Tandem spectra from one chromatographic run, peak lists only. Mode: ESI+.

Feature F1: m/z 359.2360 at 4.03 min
| MZ | Abund |
| :-: | :-: |
| 93.0708 | 7 |
| 99.0824 | 6 |
| 105.0721 | 11 |
| 114.0593 | 7 |
| 143.0863 | 7 |
| 146.0801 | 6 |
| 150.0639 | 6 |
| 151.9986 | 8 |
| 159.1198 | 7 |
| 169.0926 | 7 |
| 174.1375 | 6 |
| 191.1150 | 8 |
| 192.9878 | 7 |
| 213.9171 | 8 |
| 215.1035 | 11 |
| 215.1852 | 6 |
| 220.9341 | 7 |
| 229.2040 | 6 |
| 241.1954 | 6 |
| 257.1018 | 6 |
| 261.1482 | 6 |
| 275.1903 | 6 |
| 277.0130 | 6 |
| 279.1670 | 9 |
| 280.2254 | 7 |
| 287.1643 | 6 |
| 298.1819 | 7 |
| 299.2011 | 9 |
| 309.1653 | 7 |
| 315.1977 | 9 |
| 319.1516 | 7 |
| 321.2457 | 12 |
| 329.1089 | 7 |
| 346.1232 | 6 |
| 357.2007 | 28 |
| 359.2356 | 100 |

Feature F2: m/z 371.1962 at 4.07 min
| MZ | Abund |
| :-: | :-: |
| 107.0519 | 6 |
| 122.0946 | 5 |
| 134.1112 | 6 |
| 145.0979 | 6 |
| 161.0916 | 5 |
| 165.0257 | 6 |
| 179.1500 | 5 |
| 204.0833 | 6 |
| 209.1151 | 6 |
| 217.1252 | 6 |
| 235.1337 | 9 |
| 243.0442 | 5 |
| 251.1292 | 6 |
| 257.1178 | 6 |
| 263.9247 | 5 |
| 267.0475 | 6 |
| 275.0653 | 6 |
| 293.1729 | 12 |
| 293.2072 | 6 |
| 294.1722 | 6 |
| 297.1826 | 6 |
| 299.1704 | 5 |
| 302.9469 | 6 |
| 304.2368 | 9 |
| 323.1784 | 6 |
| 326.1297 | 6 |
| 327.2161 | 7 |
| 330.0410 | 7 |
| 333.2041 | 27 |
| 334.2042 | 8 |
| 335.1713 | 6 |
| 335.2208 | 54 |
| 336.2259 | 13 |
| 355.2468 | 5 |
| 369.1840 | 16 |
| 371.1953 | 100 |

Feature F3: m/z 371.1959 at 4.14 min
| MZ | Abund |
| :-: | :-: |
| 91.0542 | 3 |
| 119.0960 | 4 |
| 123.0796 | 4 |
| 132.0541 | 5 |
| 157.1078 | 3 |
| 165.0820 | 3 |
| 173.1253 | 4 |
| 199.0903 | 4 |
| 218.1264 | 5 |
| 221.1148 | 25 |
| 228.1149 | 3 |
| 237.1204 | 4 |
| 237.9241 | 4 |
| 238.1482 | 4 |
| 246.1163 | 3 |
| 282.1611 | 4 |
| 282.2681 | 4 |
| 285.1205 | 4 |
| 290.1732 | 4 |
| 291.1562 | 5 |
| 293.1411 | 5 |
| 293.1733 | 4 |
| 293.2081 | 5 |
| 293.2400 | 4 |
| 294.0175 | 4 |
| 294.2174 | 4 |
| 295.1907 | 4 |
| 317.2075 | 7 |
| 333.2182 | 4 |
| 335.2202 | 60 |
| 336.2238 | 12 |
| 337.2324 | 6 |
| 338.2285 | 3 |
| 358.3370 | 3 |
| 369.2611 | 6 |
| 371.1956 | 100 |

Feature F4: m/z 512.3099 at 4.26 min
| MZ | Abund |
| :-: | :-: |
| 121.0653 | 1 |
| 151.1140 | 1 |
| 241.1024 | 1 |
| 243.0814 | 1 |
| 267.1320 | 1 |
| 274.1662 | 1 |
| 313.1499 | 1 |
| 330.2037 | 1 |
| 346.2823 | 1 |
| 354.2029 | 2 |
| 356.1576 | 2 |
| 357.1548 | 1 |
| 376.2163 | 1 |
| 379.2412 | 1 |
| 380.2690 | 1 |
| 389.2596 | 1 |
| 400.2194 | 1 |
| 409.2090 | 1 |
| 420.1963 | 1 |
| 427.6748 | 1 |
| 433.2078 | 1 |
| 435.2444 | 1 |
| 436.2163 | 1 |
| 437.2619 | 1 |
| 449.2691 | 1 |
| 451.8503 | 1 |
| 452.3158 | 1 |
| 464.2862 | 1 |
| 467.2791 | 1 |
| 468.2857 | 1 |
| 481.2859 | 1 |
| 503.3422 | 1 |
| 509.2894 | 1 |
| 510.0577 | 1 |
| 510.2257 | 1 |
| 512.3090 | 100 |

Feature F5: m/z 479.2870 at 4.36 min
| MZ | Abund |
| :-: | :-: |
| 47.0673 | 3 |
| 105.0740 | 4 |
| 116.0661 | 3 |
| 161.0917 | 5 |
| 173.0755 | 4 |
| 193.0984 | 4 |
| 195.0781 | 4 |
| 201.0411 | 4 |
| 204.0606 | 3 |
| 207.1025 | 3 |
| 231.0911 | 4 |
| 239.1690 | 4 |
| 243.9604 | 5 |
| 253.0998 | 4 |
| 267.1614 | 4 |
| 276.0862 | 4 |
| 299.2482 | 3 |
| 305.1575 | 3 |
| 323.1577 | 4 |
| 333.2051 | 3 |
| 341.1816 | 7 |
| 342.1911 | 4 |
| 343.0863 | 4 |
| 343.1923 | 10 |
| 346.0381 | 4 |
| 348.1627 | 4 |
| 357.2302 | 3 |
| 361.0963 | 3 |
| 385.2180 | 4 |
| 402.1670 | 5 |
| 438.2348 | 3 |
| 466.3318 | 5 |
| 468.2420 | 4 |
| 477.2718 | 49 |
| 477.3380 | 4 |
| 479.2873 | 100 |

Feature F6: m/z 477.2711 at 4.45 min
| MZ | Abund |
| :-: | :-: |
| 114.0594 | 7 |
| 117.0675 | 6 |
| 136.0172 | 8 |
| 147.0995 | 7 |
| 148.0714 | 7 |
| 149.0976 | 7 |
| 150.1396 | 9 |
| 164.1067 | 12 |
| 168.0591 | 7 |
| 189.0900 | 6 |
| 199.0735 | 8 |
| 203.1008 | 6 |
| 244.0414 | 7 |
| 251.1311 | 7 |
| 278.1272 | 8 |
| 284.1203 | 7 |
| 299.2042 | 7 |
| 314.1617 | 9 |
| 317.1425 | 7 |
| 317.2099 | 8 |
| 318.1819 | 9 |
| 326.2018 | 6 |
| 341.1825 | 26 |
| 342.1919 | 23 |
| 348.1555 | 8 |
| 366.1516 | 7 |
| 400.1730 | 7 |
| 409.2921 | 7 |
| 438.3725 | 7 |
| 441.2291 | 8 |
| 442.2397 | 7 |
| 443.3159 | 6 |
| 447.3227 | 10 |
| 459.3400 | 7 |
| 474.1479 | 6 |
| 477.2708 | 100 |

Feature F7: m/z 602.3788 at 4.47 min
| MZ | Abund |
| :-: | :-: |
| 97.0640 | 10 |
| 164.1067 | 24 |
| 213.1465 | 8 |
| 216.1264 | 9 |
| 239.1537 | 11 |
| 257.1083 | 12 |
| 275.1381 | 18 |
| 305.9300 | 8 |
| 310.9984 | 10 |
| 311.2178 | 100 |
| 312.2203 | 43 |
| 312.2808 | 11 |
| 313.2193 | 13 |
| 317.2018 | 22 |
| 318.2052 | 9 |
| 333.1991 | 10 |
| 335.2173 | 8 |
| 346.2456 | 9 |
| 370.2455 | 8 |
| 385.2025 | 11 |
| 414.1075 | 9 |
| 418.1593 | 10 |
| 429.2706 | 8 |
| 440.2831 | 9 |
| 465.1465 | 12 |
| 469.1729 | 13 |
| 492.7981 | 11 |
| 533.2532 | 9 |
| 538.8102 | 13 |
| 542.3624 | 40 |
| 543.3632 | 18 |
| 550.2769 | 9 |
| 569.2953 | 9 |
| 573.2149 | 9 |
| 585.3303 | 9 |
| 600.3528 | 10 |

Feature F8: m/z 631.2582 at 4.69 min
| MZ | Abund |
| :-: | :-: |
| 132.0792 | 10 |
| 191.1013 | 10 |
| 195.1393 | 9 |
| 216.1000 | 15 |
| 251.0869 | 9 |
| 254.1426 | 8 |
| 265.1223 | 9 |
| 321.1387 | 11 |
| 321.2917 | 8 |
| 350.3087 | 8 |
| 400.2166 | 8 |
| 449.2397 | 8 |
| 459.3398 | 9 |
| 461.2399 | 13 |
| 467.2262 | 8 |
| 480.2779 | 7 |
| 481.2729 | 10 |
| 501.2771 | 8 |
| 506.2509 | 7 |
| 507.2588 | 10 |
| 508.2480 | 7 |
| 509.2446 | 16 |
| 528.3604 | 8 |
| 529.2391 | 8 |
| 531.2418 | 11 |
| 534.2664 | 8 |
| 537.2450 | 12 |
| 543.2216 | 8 |
| 551.2831 | 10 |
| 575.2893 | 8 |
| 589.7960 | 9 |
| 603.2507 | 15 |
| 603.3632 | 8 |
| 628.3807 | 8 |
| 629.3156 | 8 |
| 631.2584 | 100 |

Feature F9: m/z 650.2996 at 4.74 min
| MZ | Abund |
| :-: | :-: |
| 129.0728 | 8 |
| 151.0677 | 8 |
| 169.1057 | 8 |
| 180.1024 | 7 |
| 207.0997 | 8 |
| 216.1001 | 7 |
| 269.0810 | 12 |
| 269.1397 | 7 |
| 271.0860 | 8 |
| 281.1625 | 7 |
| 299.1623 | 7 |
| 306.8601 | 11 |
| 325.2104 | 8 |
| 337.2318 | 8 |
| 343.2376 | 7 |
| 353.2317 | 7 |
| 361.2369 | 8 |
| 376.3055 | 7 |
| 381.1003 | 7 |
| 385.2338 | 7 |
| 390.1346 | 7 |
| 401.2447 | 8 |
| 404.1362 | 7 |
| 472.3944 | 7 |
| 480.2215 | 8 |
| 511.2635 | 9 |
| 522.1982 | 9 |
| 541.0393 | 7 |
| 554.2290 | 9 |
| 602.2200 | 7 |
| 607.3004 | 7 |
| 615.7903 | 7 |
| 625.7972 | 7 |
| 633.2926 | 7 |
| 633.9389 | 9 |
| 650.2986 | 100 |

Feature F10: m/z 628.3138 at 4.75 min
| MZ | Abund |
| :-: | :-: |
| 108.0530 | 20 |
| 111.0778 | 17 |
| 146.0489 | 17 |
| 201.0864 | 17 |
| 206.1171 | 19 |
| 209.1181 | 22 |
| 210.0776 | 21 |
| 216.1035 | 100 |
| 217.1001 | 34 |
| 226.0992 | 18 |
| 244.1295 | 17 |
| 252.1604 | 18 |
| 267.1680 | 23 |
| 272.1553 | 18 |
| 306.1563 | 18 |
| 309.2005 | 18 |
| 322.1204 | 17 |
| 333.2173 | 17 |
| 337.2281 | 18 |
| 339.2475 | 18 |
| 343.3040 | 21 |
| 347.2054 | 18 |
| 348.1295 | 22 |
| 371.2227 | 18 |
| 413.2218 | 74 |
| 438.1600 | 21 |
| 467.1834 | 18 |
| 484.2379 | 20 |
| 495.2355 | 17 |
| 509.2510 | 57 |
| 510.2621 | 40 |
| 534.2548 | 20 |
| 538.2533 | 21 |
| 597.2827 | 17 |
| 603.2551 | 24 |
| 628.3142 | 46 |

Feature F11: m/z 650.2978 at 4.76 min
| MZ | Abund |
| :-: | :-: |
| 181.0490 | 5 |
| 189.1118 | 6 |
| 197.0931 | 5 |
| 204.8546 | 5 |
| 219.1328 | 7 |
| 220.0619 | 5 |
| 239.1690 | 6 |
| 255.1112 | 5 |
| 257.1146 | 6 |
| 262.1365 | 5 |
| 303.1444 | 5 |
| 308.1443 | 5 |
| 325.1744 | 8 |
| 332.1029 | 9 |
| 333.1180 | 8 |
| 333.1964 | 7 |
| 334.2070 | 8 |
| 339.2510 | 6 |
| 347.1747 | 5 |
| 362.2392 | 5 |
| 380.2222 | 6 |
| 390.1531 | 8 |
| 399.1542 | 5 |
| 435.2074 | 9 |
| 450.1894 | 6 |
| 479.2069 | 7 |
| 504.2314 | 5 |
| 523.2015 | 8 |
| 539.2490 | 7 |
| 548.2177 | 6 |
| 552.3094 | 5 |
| 565.2327 | 6 |
| 576.2827 | 5 |
| 646.4320 | 5 |
| 648.2904 | 5 |
| 650.2980 | 100 |

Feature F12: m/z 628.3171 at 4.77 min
| MZ | Abund |
| :-: | :-: |
| 111.0799 | 11 |
| 134.0965 | 24 |
| 172.1133 | 12 |
| 181.1187 | 13 |
| 184.0851 | 17 |
| 197.1322 | 12 |
| 206.1158 | 20 |
| 209.0723 | 15 |
| 216.1016 | 100 |
| 225.1245 | 12 |
| 234.1126 | 13 |
| 235.2210 | 11 |
| 243.1529 | 13 |
| 244.1356 | 23 |
| 245.1120 | 13 |
| 282.1225 | 23 |
| 286.8474 | 12 |
| 304.1744 | 12 |
| 333.1942 | 16 |
| 339.1854 | 12 |
| 339.2925 | 12 |
| 340.2500 | 12 |
| 356.2115 | 13 |
| 386.2446 | 12 |
| 387.1932 | 12 |
| 413.2182 | 30 |
| 482.2471 | 13 |
| 488.2402 | 14 |
| 508.2463 | 24 |
| 509.2507 | 17 |
| 509.2986 | 12 |
| 534.2554 | 30 |
| 537.2390 | 20 |
| 559.2676 | 13 |
| 569.2665 | 12 |
| 574.1347 | 13 |

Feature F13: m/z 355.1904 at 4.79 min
| MZ | Abund |
| :-: | :-: |
| 93.0688 | 6 |
| 105.0699 | 8 |
| 107.0519 | 6 |
| 109.1023 | 8 |
| 121.0960 | 6 |
| 149.0659 | 6 |
| 155.1035 | 6 |
| 163.1152 | 7 |
| 199.0621 | 6 |
| 199.1286 | 6 |
| 203.1180 | 6 |
| 207.0824 | 7 |
| 211.0586 | 5 |
| 215.1268 | 6 |
| 217.0800 | 6 |
| 225.1603 | 10 |
| 235.1630 | 6 |
| 243.1682 | 6 |
| 261.2156 | 5 |
| 265.2292 | 6 |
| 268.1371 | 5 |
| 268.2261 | 6 |
| 275.1049 | 6 |
| 277.1815 | 6 |
| 279.1270 | 7 |
| 285.2283 | 6 |
| 312.0692 | 6 |
| 313.1957 | 5 |
| 316.1806 | 6 |
| 319.2262 | 8 |
| 325.1774 | 14 |
| 326.1833 | 9 |
| 337.1621 | 6 |
| 339.1833 | 7 |
| 353.2675 | 8 |
| 355.1896 | 100 |

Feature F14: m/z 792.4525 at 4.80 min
| MZ | Abund |
| :-: | :-: |
| 155.1060 | 9 |
| 159.0746 | 8 |
| 165.0615 | 8 |
| 238.1819 | 8 |
| 243.0287 | 7 |
| 249.1361 | 8 |
| 275.1181 | 8 |
| 295.9247 | 8 |
| 346.1565 | 7 |
| 346.1872 | 10 |
| 355.1830 | 8 |
| 358.8457 | 8 |
| 395.2352 | 8 |
| 403.2522 | 8 |
| 403.2881 | 8 |
| 412.2779 | 8 |
| 419.2483 | 8 |
| 422.2852 | 9 |
| 423.2945 | 11 |
| 453.2263 | 8 |
| 455.2416 | 9 |
| 457.1839 | 8 |
| 457.2477 | 9 |
| 493.1071 | 8 |
| 513.2856 | 8 |
| 539.3381 | 8 |
| 599.8337 | 8 |
| 627.6951 | 8 |
| 651.3822 | 12 |
| 679.2433 | 9 |
| 695.4011 | 19 |
| 696.4016 | 10 |
| 748.4206 | 10 |
| 749.4196 | 9 |
| 773.2701 | 8 |
| 792.4537 | 100 |

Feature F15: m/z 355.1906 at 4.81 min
| MZ | Abund |
| :-: | :-: |
| 95.0860 | 8 |
| 103.9873 | 8 |
| 107.0457 | 7 |
| 107.0807 | 7 |
| 109.1023 | 13 |
| 110.0398 | 9 |
| 112.9968 | 10 |
| 127.0591 | 7 |
| 133.1035 | 13 |
| 138.1024 | 6 |
| 143.0887 | 7 |
| 145.1036 | 6 |
| 182.1029 | 7 |
| 185.1261 | 7 |
| 194.0703 | 7 |
| 217.1456 | 8 |
| 220.0411 | 6 |
| 223.1370 | 7 |
| 223.1667 | 6 |
| 227.1056 | 7 |
| 245.1555 | 7 |
| 267.1352 | 11 |
| 268.1413 | 11 |
| 279.1336 | 6 |
| 283.1246 | 7 |
| 297.1132 | 6 |
| 300.1267 | 6 |
| 301.2206 | 7 |
| 313.1181 | 6 |
| 319.1764 | 6 |
| 319.2262 | 9 |
| 325.1808 | 27 |
| 338.1813 | 7 |
| 353.2427 | 8 |
| 353.3623 | 9 |
| 355.1905 | 100 |

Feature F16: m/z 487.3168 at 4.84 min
| MZ | Abund |
| :-: | :-: |
| 48.9997 | 9 |
| 96.0881 | 9 |
| 109.1002 | 8 |
| 123.0774 | 21 |
| 133.0852 | 17 |
| 134.0602 | 9 |
| 134.0789 | 10 |
| 135.0856 | 8 |
| 140.0034 | 9 |
| 147.9866 | 9 |
| 164.0607 | 9 |
| 164.1068 | 100 |
| 165.1137 | 15 |
| 199.0741 | 10 |
| 211.1578 | 10 |
| 282.0808 | 9 |
| 293.1888 | 10 |
| 308.0814 | 9 |
| 314.7015 | 11 |
| 332.2218 | 13 |
| 333.7393 | 9 |
| 335.1989 | 10 |
| 345.3313 | 10 |
| 346.2376 | 30 |
| 349.1624 | 9 |
| 354.1635 | 8 |
| 360.2144 | 8 |
| 361.1643 | 9 |
| 374.2317 | 43 |
| 375.2356 | 46 |
| 376.2467 | 9 |
| 395.2511 | 11 |
| 441.2229 | 9 |
| 445.2748 | 11 |
| 461.1629 | 8 |
| 487.3149 | 71 |

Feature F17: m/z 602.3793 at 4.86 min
| MZ | Abund |
| :-: | :-: |
| 99.0765 | 4 |
| 121.0644 | 5 |
| 144.9614 | 5 |
| 164.1053 | 25 |
| 165.1097 | 12 |
| 173.1017 | 4 |
| 186.0481 | 4 |
| 207.1015 | 4 |
| 207.1341 | 4 |
| 211.1463 | 4 |
| 244.1009 | 4 |
| 275.1374 | 6 |
| 275.1961 | 4 |
| 279.1205 | 5 |
| 289.1848 | 5 |
| 291.1913 | 16 |
| 315.1874 | 5 |
| 333.2059 | 6 |
| 349.6797 | 4 |
| 387.1346 | 4 |
| 429.2748 | 21 |
| 430.2758 | 13 |
| 431.2717 | 6 |
| 432.2311 | 4 |
| 439.7654 | 4 |
| 441.2859 | 5 |
| 456.7502 | 4 |
| 457.2608 | 8 |
| 508.2977 | 4 |
| 542.3564 | 100 |
| 543.3622 | 29 |
| 544.3724 | 8 |
| 545.3857 | 4 |
| 558.2799 | 8 |
| 559.2867 | 4 |
| 602.3730 | 7 |

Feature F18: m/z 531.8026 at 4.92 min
| MZ | Abund |
| :-: | :-: |
| 70.9824 | 6 |
| 131.1204 | 5 |
| 163.1139 | 4 |
| 164.1059 | 23 |
| 178.0782 | 4 |
| 197.0290 | 4 |
| 199.1158 | 5 |
| 201.1006 | 4 |
| 220.0432 | 7 |
| 223.1344 | 5 |
| 237.0808 | 5 |
| 254.0508 | 5 |
| 265.1064 | 4 |
| 283.1150 | 4 |
| 300.6721 | 5 |
| 349.6799 | 4 |
| 350.6668 | 5 |
| 374.1718 | 6 |
| 374.2176 | 6 |
| 375.1807 | 6 |
| 378.1127 | 4 |
| 379.1022 | 5 |
| 386.0274 | 5 |
| 393.2046 | 4 |
| 402.2102 | 6 |
| 407.7253 | 5 |
| 437.1901 | 4 |
| 440.2281 | 7 |
| 480.9110 | 5 |
| 487.3184 | 5 |
| 512.3832 | 5 |
| 527.3307 | 8 |
| 528.3318 | 100 |
| 529.3355 | 51 |
| 529.8237 | 5 |
| 531.8033 | 18 |

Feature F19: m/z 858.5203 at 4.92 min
| MZ | Abund |
| :-: | :-: |
| 114.0573 | 5 |
| 121.0699 | 5 |
| 164.1070 | 4 |
| 169.0643 | 4 |
| 275.1481 | 4 |
| 280.0658 | 4 |
| 346.2315 | 6 |
| 355.1854 | 5 |
| 356.2494 | 4 |
| 358.1151 | 4 |
| 368.2112 | 4 |
| 374.2286 | 7 |
| 375.2409 | 7 |
| 419.3487 | 5 |
| 442.3236 | 4 |
| 462.2154 | 4 |
| 475.7487 | 4 |
| 481.9154 | 4 |
| 487.2516 | 4 |
| 500.1464 | 4 |
| 504.2835 | 5 |
| 524.1194 | 4 |
| 526.3256 | 100 |
| 527.3267 | 30 |
| 528.3273 | 10 |
| 529.3441 | 4 |
| 543.3103 | 4 |
| 548.3116 | 12 |
| 549.3021 | 5 |
| 653.3683 | 4 |
| 656.4090 | 5 |
| 707.3681 | 4 |
| 820.3447 | 4 |
| 854.1530 | 4 |
| 855.4947 | 4 |
| 858.5102 | 7 |

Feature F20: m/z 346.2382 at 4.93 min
| MZ | Abund |
| :-: | :-: |
| 97.9525 | 6 |
| 119.0461 | 6 |
| 121.0764 | 7 |
| 123.1106 | 6 |
| 131.0748 | 7 |
| 132.0932 | 6 |
| 133.0807 | 6 |
| 134.0580 | 7 |
| 135.0926 | 6 |
| 137.1359 | 9 |
| 147.0665 | 10 |
| 149.0815 | 7 |
| 151.1068 | 6 |
| 162.0949 | 8 |
| 164.1069 | 100 |
| 165.1094 | 35 |
| 177.0915 | 8 |
| 187.0729 | 6 |
| 190.0847 | 12 |
| 197.0066 | 6 |
| 199.1016 | 6 |
| 203.1406 | 8 |
| 206.1214 | 8 |
| 207.0683 | 6 |
| 211.0682 | 6 |
| 219.0652 | 6 |
| 221.0495 | 7 |
| 243.2119 | 6 |
| 279.1837 | 6 |
| 281.1458 | 7 |
| 292.1947 | 6 |
| 300.1994 | 8 |
| 324.1418 | 6 |
| 326.3097 | 6 |
| 334.7329 | 7 |
| 346.2357 | 48 |

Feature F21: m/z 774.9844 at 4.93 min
| MZ | Abund |
| :-: | :-: |
| 164.1066 | 4 |
| 165.1089 | 3 |
| 346.2373 | 4 |
| 347.2361 | 5 |
| 430.2791 | 3 |
| 523.3159 | 100 |
| 523.8171 | 60 |
| 524.3204 | 28 |
| 524.8249 | 5 |
| 525.3173 | 3 |
| 525.8163 | 3 |
| 526.3244 | 4 |
| 542.3533 | 3 |
| 543.3602 | 5 |
| 560.3689 | 4 |
| 561.3701 | 8 |
| 562.3693 | 3 |

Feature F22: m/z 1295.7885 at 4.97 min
| MZ | Abund |
| :-: | :-: |
| 374.2445 | 2 |
| 523.3171 | 3 |
| 526.3254 | 3 |
| 527.3300 | 3 |
| 542.3700 | 4 |
| 695.3867 | 3 |
| 791.4345 | 2 |
| 792.2241 | 2 |
| 792.4504 | 100 |
| 793.4559 | 58 |
| 794.4562 | 20 |
| 795.4525 | 5 |

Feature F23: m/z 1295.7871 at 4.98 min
| MZ | Abund |
| :-: | :-: |
| 526.3248 | 4 |
| 789.9189 | 2 |
| 790.4463 | 2 |
| 792.4501 | 100 |
| 793.4531 | 40 |
| 794.4566 | 18 |
| 795.4568 | 4 |

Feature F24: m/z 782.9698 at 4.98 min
| MZ | Abund |
| :-: | :-: |
| 164.1069 | 11 |
| 202.1291 | 8 |
| 274.1584 | 8 |
| 311.1914 | 10 |
| 313.1395 | 8 |
| 322.2129 | 9 |
| 323.2138 | 14 |
| 334.1541 | 8 |
| 346.2369 | 10 |
| 352.1888 | 9 |
| 374.2306 | 13 |
| 375.2360 | 10 |
| 429.2691 | 10 |
| 440.2384 | 27 |
| 440.7326 | 15 |
| 441.2406 | 11 |
| 442.2308 | 9 |
| 523.3177 | 17 |
| 523.8160 | 26 |
| 527.2974 | 12 |
| 530.3066 | 15 |
| 530.8042 | 29 |
| 531.3027 | 100 |
| 531.8054 | 54 |
| 532.3041 | 60 |
| 532.8028 | 26 |
| 533.8033 | 12 |
| 534.7988 | 13 |
| 542.3611 | 13 |
| 549.3294 | 8 |
| 558.2560 | 13 |
| 559.2645 | 15 |
| 560.3681 | 33 |
| 566.2599 | 18 |
| 739.9116 | 9 |
| 781.4584 | 10 |

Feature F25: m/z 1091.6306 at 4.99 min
| MZ | Abund |
| :-: | :-: |
| 165.1152 | 4 |
| 286.1905 | 3 |
| 352.1253 | 3 |
| 360.1612 | 9 |
| 378.1591 | 11 |
| 406.1632 | 47 |
| 407.1698 | 5 |
| 459.1992 | 4 |
| 523.3206 | 5 |
| 526.3226 | 100 |
| 527.3286 | 9 |
| 528.7173 | 4 |
| 542.2887 | 14 |
| 542.3686 | 4 |
| 543.2900 | 7 |
| 544.3635 | 3 |
| 545.2960 | 4 |
| 548.2987 | 6 |
| 548.7231 | 4 |
| 559.3666 | 4 |
| 560.3012 | 14 |
| 561.2931 | 4 |
| 584.2784 | 6 |
| 586.2806 | 6 |
| 588.2938 | 50 |
| 589.3005 | 11 |
| 591.3352 | 3 |
| 592.2869 | 4 |
| 594.3134 | 9 |
| 595.3220 | 7 |
| 667.3505 | 4 |
| 864.3384 | 4 |
| 864.5003 | 5 |
| 1045.6228 | 17 |
| 1046.6228 | 12 |
| 1048.6234 | 4 |

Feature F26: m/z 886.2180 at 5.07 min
| MZ | Abund |
| :-: | :-: |
| 135.0048 | 9 |
| 141.1126 | 11 |
| 164.0149 | 10 |
| 257.1021 | 9 |
| 304.1608 | 10 |
| 371.1538 | 10 |
| 406.2155 | 11 |
| 410.0828 | 11 |
| 412.0688 | 13 |
| 436.2791 | 10 |
| 466.1559 | 11 |
| 486.1802 | 10 |
| 519.0770 | 12 |
| 526.3234 | 26 |
| 527.3259 | 12 |
| 543.2870 | 9 |
| 581.0732 | 12 |
| 583.0875 | 10 |
| 677.1190 | 10 |
| 746.2214 | 15 |
| 790.2171 | 100 |
| 791.2238 | 37 |
| 792.2231 | 40 |
| 793.2139 | 14 |
| 794.2268 | 12 |
| 794.2689 | 12 |
| 820.9775 | 10 |
| 823.3343 | 12 |
| 828.1749 | 10 |
| 830.1811 | 11 |
| 850.2394 | 23 |
| 851.2352 | 17 |
| 852.2267 | 23 |
| 853.2460 | 13 |
| 867.2787 | 12 |
| 886.2131 | 86 |

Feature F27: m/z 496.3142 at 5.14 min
| MZ | Abund |
| :-: | :-: |
| 142.0930 | 9 |
| 151.0702 | 8 |
| 158.9593 | 7 |
| 164.1067 | 7 |
| 165.1435 | 8 |
| 171.1174 | 7 |
| 184.0744 | 8 |
| 192.1014 | 7 |
| 197.0988 | 8 |
| 225.1306 | 7 |
| 226.9580 | 9 |
| 244.1907 | 9 |
| 252.0941 | 8 |
| 294.1098 | 9 |
| 298.1031 | 8 |
| 298.1718 | 9 |
| 315.1821 | 10 |
| 323.0928 | 8 |
| 331.1559 | 9 |
| 336.2130 | 9 |
| 345.2243 | 8 |
| 384.9371 | 7 |
| 391.1786 | 7 |
| 405.2454 | 7 |
| 414.7396 | 8 |
| 423.2186 | 9 |
| 429.2743 | 7 |
| 429.6820 | 12 |
| 440.2080 | 7 |
| 451.7535 | 8 |
| 453.2988 | 7 |
| 456.1296 | 7 |
| 473.9790 | 8 |
| 479.7245 | 9 |
| 494.3812 | 10 |
| 496.3099 | 100 |

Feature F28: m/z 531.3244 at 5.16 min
| MZ | Abund |
| :-: | :-: |
| 120.0013 | 13 |
| 174.0982 | 14 |
| 181.1294 | 14 |
| 197.0847 | 14 |
| 203.1150 | 13 |
| 228.1026 | 14 |
| 229.1378 | 21 |
| 259.2381 | 17 |
| 263.9506 | 15 |
| 271.1801 | 16 |
| 281.1661 | 16 |
| 308.1829 | 18 |
| 312.1366 | 20 |
| 323.1991 | 20 |
| 331.1992 | 14 |
| 340.2002 | 14 |
| 342.1875 | 13 |
| 345.0060 | 15 |
| 345.1983 | 13 |
| 357.1738 | 13 |
| 361.2364 | 19 |
| 365.2166 | 16 |
| 368.2048 | 23 |
| 384.2929 | 14 |
| 406.2410 | 13 |
| 411.2672 | 20 |
| 417.2911 | 15 |
| 424.2657 | 20 |
| 432.2645 | 13 |
| 450.2708 | 16 |
| 451.2779 | 14 |
| 452.2599 | 15 |
| 455.3094 | 13 |
| 528.3162 | 30 |
| 529.2899 | 18 |
| 531.3253 | 100 |

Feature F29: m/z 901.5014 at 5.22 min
| MZ | Abund |
| :-: | :-: |
| 131.0839 | 6 |
| 146.1259 | 9 |
| 224.1373 | 7 |
| 258.1210 | 7 |
| 343.1270 | 7 |
| 349.2221 | 6 |
| 356.2005 | 7 |
| 359.2005 | 6 |
| 383.2130 | 6 |
| 387.1855 | 6 |
| 421.1356 | 5 |
| 429.1128 | 7 |
| 437.2274 | 11 |
| 444.2635 | 7 |
| 445.2919 | 6 |
| 468.2379 | 8 |
| 485.9081 | 7 |
| 497.3372 | 5 |
| 547.1953 | 6 |
| 547.2977 | 6 |
| 548.2712 | 8 |
| 560.2756 | 6 |
| 587.3386 | 6 |
| 599.0204 | 5 |
| 679.9858 | 6 |
| 683.3842 | 7 |
| 723.4065 | 6 |
| 770.2188 | 5 |
| 774.2340 | 6 |
| 782.0787 | 6 |
| 807.1785 | 6 |
| 827.4224 | 7 |
| 835.4624 | 6 |
| 884.0159 | 6 |
| 897.4669 | 7 |
| 901.4994 | 100 |

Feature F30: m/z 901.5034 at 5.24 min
| MZ | Abund |
| :-: | :-: |
| 143.0031 | 4 |
| 304.9247 | 4 |
| 318.2422 | 4 |
| 365.2001 | 4 |
| 371.2188 | 4 |
| 380.2732 | 4 |
| 385.1634 | 4 |
| 385.9294 | 4 |
| 413.2452 | 4 |
| 414.1155 | 4 |
| 414.2249 | 4 |
| 436.1750 | 4 |
| 437.2272 | 5 |
| 447.2384 | 4 |
| 451.2289 | 4 |
| 473.1862 | 4 |
| 503.1327 | 5 |
| 509.2897 | 4 |
| 510.3143 | 5 |
| 526.3280 | 6 |
| 550.3608 | 4 |
| 552.3065 | 4 |
| 563.3276 | 4 |
| 568.0849 | 4 |
| 573.0909 | 5 |
| 634.2645 | 4 |
| 736.8506 | 4 |
| 741.8456 | 5 |
| 751.8260 | 5 |
| 757.3150 | 6 |
| 760.8902 | 4 |
| 828.3613 | 4 |
| 830.8263 | 5 |
| 873.4691 | 4 |
| 899.3748 | 5 |
| 901.5025 | 100 |

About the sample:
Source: Cyanobacteria
Acquired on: maXis
Preparation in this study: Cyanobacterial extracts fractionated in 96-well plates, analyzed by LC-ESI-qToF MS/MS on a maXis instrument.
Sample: method: LC-ESI-qToF MS/MS, maXis
Study: Cyanobacteria
